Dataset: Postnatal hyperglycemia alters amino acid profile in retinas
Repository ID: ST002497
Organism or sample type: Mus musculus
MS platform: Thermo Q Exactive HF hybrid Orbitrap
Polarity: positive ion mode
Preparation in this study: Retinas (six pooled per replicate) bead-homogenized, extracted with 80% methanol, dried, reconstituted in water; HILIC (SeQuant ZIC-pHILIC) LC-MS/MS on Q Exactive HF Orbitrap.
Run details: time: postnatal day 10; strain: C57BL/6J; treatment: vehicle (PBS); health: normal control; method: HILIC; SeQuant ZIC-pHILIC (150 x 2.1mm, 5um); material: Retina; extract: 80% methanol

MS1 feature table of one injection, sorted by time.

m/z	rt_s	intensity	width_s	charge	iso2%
267.864	341	8.4e4	5	-	-
170.081	341	4.9e4	25	-	-
234.161	341	3.9e4	27	-	-
174.112	341	3.4e4	31	-	-
156.102	341	2.7e4	29	-	-
67.151	341	2.7e4	8	-	-
362.022	341	2.2e4	15	-	-
136.034	343	3.9e4	8	-	-
212.150	343	3.8e4	49	-	-
304.915	343	3.7e4	28	-	-
83.074	343	3.0e4	21	-	-
136.090	344	7.2e4	18	-	-
267.786	344	4.6e4	24	-	-
296.051	344	3.9e4	30	-	-
271.598	344	2.8e4	16	-	-
225.948	345	1.1e5	47	-	-
269.025	345	9.5e4	7	-	-
136.032	345	7.6e4	9	-	-
106.972	345	5.0e4	197	-	-
312.067	345	4.7e4	18	-	-
222.813	345	4.6e4	20	-	-
309.130	345	3.4e4	18	-	-
160.062	345	3.4e4	12	-	-
628.323	345	2.5e4	22	-	-
420.331	345	2.4e4	33	-	-
145.013	345	2.4e4	48	-	-
215.076	345	2.3e4	54	-	-
199.169	345	2.3e4	37	-	-
433.331	345	2.2e4	21	-	-
93.041	345	2.2e4	128	-	-
267.944	347	8.4e4	17	-	-
293.103	347	5.8e4	18	-	-
373.081	347	5.5e4	20	-	-
268.420	347	3.7e4	10	-	-
267.867	347	3.5e4	17	-	-
202.122	347	2.3e4	28	-	-
557.182	347	2.3e4	17	-	-
340.041	347	2.2e4	21	-	-
193.044	348	4.4e4	22	-	-
266.893	348	4.1e4	21	-	-
